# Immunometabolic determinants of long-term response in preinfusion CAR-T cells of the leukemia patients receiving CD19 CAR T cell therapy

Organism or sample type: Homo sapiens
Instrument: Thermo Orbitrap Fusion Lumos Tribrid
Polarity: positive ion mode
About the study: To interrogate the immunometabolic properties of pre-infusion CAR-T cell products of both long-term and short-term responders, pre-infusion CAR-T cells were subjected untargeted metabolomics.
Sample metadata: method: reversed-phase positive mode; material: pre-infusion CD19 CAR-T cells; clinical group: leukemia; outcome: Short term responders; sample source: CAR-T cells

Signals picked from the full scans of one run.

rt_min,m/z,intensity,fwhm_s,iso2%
3.20,189.0887,1.9e5,5,-
3.21,116.9661,7.2e5,4,-
3.21,287.0084,4.0e5,8,-
3.21,153.0740,1.7e5,8,-
3.22,419.1404,3.2e5,5,-
3.22,242.0111,2.2e5,6,-
3.23,413.1234,3.4e5,5,-
3.23,226.0475,2.7e5,8,-
3.23,411.0850,2.2e5,6,-
3.23,419.0934,1.7e5,6,-
3.23,202.0882,1.7e5,6,-
3.24,137.1324,1.2e6,4,-
3.24,124.0757,8.2e5,7,-
3.24,110.0600,5.4e5,9,-
3.24,142.0863,3.4e5,6,-
3.24,244.0493,2.4e5,8,-
3.24,232.0560,2.2e5,8,-
3.24,258.0553,1.8e5,7,-
3.24,600.2074,1.7e5,5,-
3.25,113.0345,7.9e5,4,-
3.25,102.9702,4.2e5,89,-
3.25,188.0840,4.2e5,6,-
3.26,128.0706,4.0e5,15,-
3.26,577.1261,1.8e5,9,-
3.29,137.1324,1.1e6,3,-
3.29,123.1168,3.0e5,4,-
3.29,229.0192,1.5e5,44,-
3.30,300.0797,1.6e5,32,-
3.32,116.9661,6.8e5,7,-
3.33,137.1323,1.2e6,2,-
3.33,132.1018,1.1e6,2,-
3.34,113.9636,5.9e5,5,-
3.35,109.1011,4.9e5,39,-
3.35,127.0753,3.1e5,51,-
3.35,331.0022,2.3e5,181,-
3.36,341.0523,1.6e5,46,-
3.37,228.0218,2.1e5,90,-
3.38,113.0345,8.3e5,12,-
3.38,123.1168,3.2e5,28,-
3.39,113.1072,7.4e5,4,-
3.39,144.0656,4.0e5,168,-
3.40,116.9661,7.4e5,4,-
3.41,125.0363,6.1e5,7,-
3.42,266.9983,2.3e5,42,-
3.43,141.0658,8.3e5,54,-
3.43,130.0498,6.7e5,8,-
3.43,667.1977,1.7e5,8,-
3.43,120.9808,1.5e5,109,-
3.43,137.1324,1.1e6,6,-
3.43,113.1072,5.8e5,3,-
3.43,148.9761,1.6e5,33,-
3.44,135.9453,1.2e6,9,-
3.44,334.1024,2.9e5,9,-
3.45,113.9636,6.3e5,16,-
3.45,140.0706,1.8e5,55,-
3.46,284.0304,2.5e5,70,-
3.48,176.0918,6.1e5,9,-
3.48,108.0443,1.6e5,89,-
3.49,134.9868,2.4e5,64,-
3.50,113.0345,8.1e5,6,-
3.50,138.0659,1.5e5,5,-
3.51,137.1323,1.3e6,2,-
3.51,130.0498,7.1e5,10,-
3.53,116.9661,9.2e5,5,-
3.53,371.1235,4.8e5,88,-
3.56,137.1324,1.1e6,3,-
3.57,283.0305,1.1e6,179,-
3.57,202.0888,1.6e5,5,-
3.58,285.0273,1.7e5,76,-
3.59,137.1323,1.1e6,2,-
3.59,136.9531,5.0e5,129,-
3.59,124.0586,1.7e5,25,-
3.60,113.0345,8.1e5,3,-
3.60,113.1072,6.2e5,4,-
3.61,135.9453,1.3e6,5,-
3.62,118.9426,1.1e6,21,-
3.62,308.0820,2.9e5,7,-
3.63,113.1072,6.3e5,3,-
3.63,613.1588,6.2e5,7,-
3.63,115.0865,5.1e5,10,-
3.63,131.0522,4.0e5,4,-
3.67,139.0501,4.2e5,52,-
3.67,144.9612,1.9e5,71,-
3.68,137.1324,1.2e6,6,-
3.68,178.2826,3.0e5,5,-
3.69,113.0345,7.9e5,5,-
3.69,286.9890,2.7e5,123,-
3.71,131.0522,3.7e5,5,-
3.72,375.0955,8.8e5,180,-
3.72,520.1394,5.5e5,182,-
3.72,182.9619,2.0e5,43,-
3.72,505.1057,1.8e5,19,-
3.73,285.0097,8.0e5,181,-
3.74,178.2835,2.8e5,8,-
3.74,376.0960,1.9e5,43,-
3.74,179.0704,1.8e5,42,-
3.74,138.0660,1.6e5,17,-
3.76,118.9426,9.6e5,11,-
3.76,129.1273,2.8e5,182,-
3.77,113.0344,8.1e5,7,-
3.77,113.1072,6.1e5,15,-
3.78,125.0363,5.3e5,10,-
3.79,519.1388,1.0e6,184,-
3.80,268.9784,9.1e5,181,-
3.80,137.0709,1.7e5,26,-
3.81,226.0426,3.7e5,32,-
3.81,107.9504,3.5e5,111,-
3.81,224.0682,3.5e5,4,-
3.81,225.0672,2.2e5,38,-
3.81,286.0095,1.9e5,29,-
3.81,270.9753,1.6e5,14,-
3.82,358.0676,1.0e6,180,-
3.82,371.1290,5.4e5,140,-
3.82,202.0886,1.6e5,7,-
3.83,113.0344,7.3e5,2,-
3.83,116.9661,5.6e5,10,-
3.83,109.1011,4.7e5,14,-
3.83,148.0394,1.7e5,141,-
3.84,135.9453,1.5e6,13,-
3.84,389.1118,6.7e5,37,-
3.84,177.9563,2.6e5,47,-
3.84,153.9559,2.0e5,37,-
3.84,371.1369,1.8e5,21,-
3.85,125.0363,6.3e5,4,-
3.85,269.9779,2.3e5,8,-
3.86,131.0522,4.4e5,8,-
3.86,123.1168,3.2e5,16,-
3.86,159.0651,1.8e5,25,-
3.87,115.0865,4.5e5,99,-
3.87,473.4453,2.8e5,6,-
3.88,130.0498,6.7e5,6,-
3.89,504.1083,2.1e5,184,-
3.89,202.0888,1.7e5,10,-
3.90,446.1207,9.3e5,182,-
3.90,113.0345,8.6e5,8,-
3.90,126.0549,5.6e5,23,-
3.90,359.0642,2.9e5,133,-
3.90,593.1576,2.8e5,31,-
3.90,430.0894,2.6e5,148,-
3.90,371.0657,1.7e5,6,-
3.90,135.0747,1.5e5,33,-
3.91,163.9402,1.0e6,72,-
3.91,124.0393,7.2e5,64,-
3.91,125.0363,6.3e5,11,-
3.91,447.1180,5.8e5,182,-
3.91,114.0549,5.6e5,25,-
3.91,102.9702,3.5e5,7,-
3.92,129.0658,6.0e5,20,-
3.93,130.0498,7.1e5,9,-
3.93,178.2856,3.0e5,11,-
3.93,221.0845,1.6e5,6,-
3.93,355.0440,1.5e5,4,-
3.94,152.0473,2.3e5,9,-
3.94,146.9376,1.8e5,18,-
3.96,113.1072,6.0e5,10,-
3.96,1069.3778,4.1e5,3,-
3.96,139.0865,2.1e5,5,-
3.96,381.8597,1.8e5,4,-
3.96,159.0276,1.6e5,4,-
3.97,588.1104,1.1e6,4,-
3.97,334.1025,8.3e5,4,-
3.97,990.3491,6.4e5,4,-
3.97,123.0804,6.3e5,4,-
3.97,138.0427,5.3e5,4,-
3.97,603.2621,5.2e5,2,-
3.97,667.1976,5.1e5,3,-
3.97,123.0996,5.0e5,2,-
3.97,307.0441,4.3e5,4,-
3.97,348.0705,3.6e5,4,-
3.97,118.1226,2.5e5,2,-
3.97,366.1331,2.4e5,3,-
3.97,327.5966,2.3e5,3,-
3.97,435.2437,2.2e5,2,-
3.97,552.1801,2.1e5,2,-
3.97,119.0352,2.1e5,3,-
3.97,365.1127,2.0e5,2,-
3.97,198.0874,1.7e5,2,-
3.97,236.9388,1.6e5,18,-
3.97,1476.5045,1.5e5,4,-
3.98,380.1122,9.2e5,3,-
3.98,166.1568,8.2e5,3,-
3.98,121.1576,4.3e5,4,-
3.98,306.0811,4.0e5,4,-
3.98,168.1599,2.7e5,3,-
3.98,270.2423,2.7e5,4,-
3.98,172.9772,2.0e5,12,-
3.99,113.9636,1.2e6,4,-
3.99,186.9564,6.4e5,18,-
3.99,182.9853,4.2e5,13,-
3.99,156.1383,3.5e5,5,-
3.99,223.9885,1.9e5,17,-
3.99,993.3283,1.9e5,4,-
4.00,139.9821,8.0e5,14,-
4.00,130.0079,5.3e5,18,-
4.00,122.0194,2.1e5,7,-
4.00,148.0186,1.5e5,13,-
4.01,128.9507,3.7e5,34,-
4.01,120.0237,2.8e5,23,-
4.01,132.0035,2.4e5,8,-
4.01,153.0407,2.0e5,5,-
4.01,150.0142,1.8e5,10,-
4.01,167.9770,1.7e5,8,-
4.01,354.5283,1.7e5,3,-
4.02,488.2351,4.6e5,2,-
4.03,136.0756,2.1e5,19,-
4.04,150.0914,5.7e5,5,-
4.04,152.0706,5.0e5,9,-
4.04,130.9663,2.4e5,17,-
4.04,138.0549,2.2e5,12,-
4.05,188.0918,4.7e5,4,-
4.05,196.1332,1.5e5,8,-
4.06,124.0756,1.8e5,13,-
4.06,177.1474,1.8e5,2,-
4.07,173.0784,4.1e5,4,-
4.07,151.0965,2.8e5,5,-
4.07,476.1886,2.6e5,3,-
4.08,152.1070,2.4e5,5,-
4.08,107.0727,2.0e5,5,-
4.09,121.0888,7.7e5,6,-
4.09,125.0362,4.7e5,4,-
4.10,102.0130,1.6e5,12,-
4.11,354.5791,3.7e5,4,-
4.12,138.0913,8.4e5,4,-
4.12,708.1504,7.5e5,5,-
4.12,143.0396,2.6e5,10,-
4.12,208.1332,2.2e5,6,-
4.12,348.0705,2.2e5,5,-
4.13,379.0982,3.7e5,4,-
4.13,167.0128,1.9e5,8,-
4.13,169.9772,1.9e5,11,-
4.13,378.1330,1.7e5,2,-
4.13,166.1226,1.5e5,6,-
4.14,113.9636,1.1e6,6,-
4.14,146.1540,2.9e5,6,-
4.14,367.1500,2.6e5,3,-
4.18,158.0028,1.3e6,28,-
4.18,380.1487,7.5e5,4,-
4.18,145.0353,6.2e5,15,-
4.18,267.0144,5.9e5,5,-
4.18,462.1471,4.8e5,6,-
4.19,103.0541,5.4e5,3,-
4.19,137.9871,1.9e5,33,-
4.20,103.0497,1.5e6,3,-
4.20,523.2129,1.4e6,2,-
4.20,399.1181,1.4e6,3,-
4.20,574.1485,1.4e6,2,-
4.20,552.1663,1.3e6,3,-
4.20,545.1951,1.1e6,3,-
4.20,553.1729,1.1e6,2,-
4.20,575.1537,1.0e6,2,-
4.20,597.1386,1.0e6,2,-
4.20,587.1828,1.0e6,3,-
4.20,559.1831,9.9e5,2,-
4.20,521.2241,8.8e5,3,-
4.20,393.1013,8.3e5,3,-
4.20,769.2298,7.6e5,2,-
4.20,149.0789,7.6e5,3,-
4.20,191.0896,6.8e5,2,-
4.20,145.0842,6.2e5,2,-
4.20,106.0731,5.0e5,2,-
4.20,200.0613,4.9e5,4,-
4.20,125.0363,4.6e5,46,-
4.20,123.1165,1.9e5,10,-
4.21,581.1658,9.4e5,3,-
4.23,251.0421,6.7e5,6,-
4.24,519.1392,4.6e5,12,-
4.24,269.2484,2.5e5,20,-
4.24,138.0549,1.8e5,62,-
4.25,113.9636,8.4e5,4,-
4.26,217.1047,8.1e5,4,-
4.26,178.1226,5.1e5,5,-
4.26,240.1808,2.3e5,5,-
4.26,152.0706,1.8e5,61,-
4.26,281.0511,1.6e5,20,-
4.27,136.1119,7.8e5,2,-
4.27,219.1340,1.7e5,2,-
4.29,231.0841,5.1e5,4,-
4.29,663.6885,3.4e5,3,-
4.29,242.1001,2.1e5,3,-
4.29,209.1019,2.0e5,5,-
4.29,790.8363,1.6e5,3,-
4.30,220.1180,4.6e5,3,-
4.31,113.9636,8.7e5,5,-
4.31,125.9862,5.4e5,32,-
4.31,730.5486,2.1e5,4,-
4.31,730.7146,1.5e5,3,-
4.32,1245.6283,1.5e6,3,-
4.32,830.4215,1.5e6,3,-
4.32,131.1178,1.2e6,8,-
4.32,1245.3770,1.1e6,3,-
4.32,997.3059,1.0e6,3,-
4.32,623.8198,8.7e5,3,-
4.32,474.1734,4.0e5,3,-
4.33,831.4239,1.4e6,3,-
4.33,996.5034,1.4e6,3,-
4.33,997.1055,1.2e6,3,-
4.33,1246.1293,1.0e6,3,-
4.33,623.0679,7.3e5,3,-
4.33,718.2235,5.6e5,3,-
4.33,996.3031,5.2e5,3,-
4.33,1245.1265,4.0e5,3,-
4.33,222.1490,3.8e5,4,-
4.33,1250.8729,2.9e5,2,-
4.33,623.9452,2.9e5,3,-
4.33,837.9261,2.9e5,3,-
4.33,1251.1229,2.9e5,3,-
4.33,724.3710,2.0e5,3,-
4.33,204.1382,1.5e5,4,-
4.33,718.0806,4.8e5,3,-
4.33,837.5925,4.7e5,3,-
4.33,717.9371,3.4e5,4,-
4.33,837.4253,3.3e5,3,-
4.33,718.5104,2.7e5,3,-
4.33,1005.1105,2.5e5,2,-
4.33,717.7939,2.1e5,4,-
4.33,628.3213,1.9e5,3,-
4.33,1004.9087,1.7e5,4,-
4.34,718.3664,5.2e5,3,-
4.34,628.5721,3.3e5,2,-
4.34,724.2280,3.0e5,3,-
4.34,628.4470,2.8e5,4,-
4.34,844.4305,2.7e5,3,-
4.34,723.7977,2.4e5,4,-
4.34,844.2631,2.0e5,4,-
4.34,633.8257,1.5e5,5,-
4.35,179.0898,6.8e5,3,-
4.35,724.0849,3.8e5,4,-
4.35,723.9415,3.5e5,4,-
4.35,844.7639,1.8e5,5,-
4.36,556.2802,6.1e5,2,-
4.36,695.0984,4.6e5,3,-
4.36,133.0840,3.7e5,3,-
4.36,556.8817,2.7e5,3,-
4.36,997.2230,1.9e5,3,-
4.36,724.5144,1.5e5,2,-
4.36,633.7003,1.5e5,4,-
4.37,695.3490,7.4e5,3,-
4.37,556.4806,7.3e5,3,-
4.37,556.6812,5.7e5,3,-
4.37,298.0971,5.0e5,3,-
4.37,926.4613,2.2e5,3,-
4.37,144.0656,1.9e5,63,-
4.37,143.9968,1.8e5,15,-
4.38,826.2614,1.2e6,3,-
4.38,708.6546,1.1e6,3,-
4.38,826.0942,9.0e5,3,-
4.38,620.0734,8.3e5,4,-
4.38,113.9636,8.2e5,20,-
4.38,708.7977,7.4e5,3,-
4.38,826.5955,7.0e5,4,-
4.38,619.8226,6.6e5,3,-
4.38,620.1986,6.0e5,3,-
4.38,825.9276,4.9e5,3,-
4.38,708.0807,4.4e5,7,-
4.38,708.9405,4.3e5,3,-
4.38,991.7122,4.1e5,3,-
4.38,991.5120,3.9e5,4,-
4.38,1238.8868,3.7e5,3,-
4.38,178.2834,3.1e5,2,-
4.38,620.4492,2.4e5,4,-
4.38,1239.3876,2.3e5,3,-
4.38,991.9132,2.2e5,3,-
4.38,557.0823,1.8e5,2,-
4.38,997.4698,1.6e5,3,-
4.39,708.2248,1.0e6,3,-
4.39,619.9482,7.1e5,5,-
4.39,173.1284,5.1e5,11,-
4.39,991.3114,4.2e5,4,-
4.39,619.6973,3.1e5,3,-
4.39,143.0396,2.7e5,16,-
4.39,551.2886,1.6e5,4,-
4.40,125.9862,5.6e5,9,-
4.40,991.1105,3.3e5,3,-
4.40,1238.6343,3.1e5,3,-
4.40,180.1020,3.0e5,7,-
4.40,138.0912,2.1e5,7,-
4.40,677.6955,1.9e5,2,-
4.41,167.0128,2.5e5,14,-
4.41,721.7760,2.5e5,2,-
4.41,232.1545,1.6e5,2,-
4.42,256.1756,7.9e5,3,-
4.42,284.2068,4.8e5,3,-
4.42,694.6438,2.8e5,3,-
4.42,709.0833,2.7e5,4,-
4.42,661.3439,2.7e5,3,-
4.42,157.0834,1.9e5,3,-
4.43,1247.1241,1.2e6,3,-
4.43,178.2836,1.1e6,2,-
4.43,694.9297,9.4e5,3,-
4.43,261.1309,9.1e5,3,-
4.43,1246.8740,7.2e5,3,-
4.43,695.2155,6.8e5,3,-
4.43,707.5039,6.2e5,2,-
4.43,1252.6258,6.1e5,4,-
4.43,707.6476,5.9e5,4,-
4.43,835.5938,5.0e5,5,-
4.43,998.1020,5.0e5,3,-
4.43,619.1951,5.0e5,2,-
4.43,703.5038,4.6e5,3,-
4.43,694.7860,4.3e5,3,-
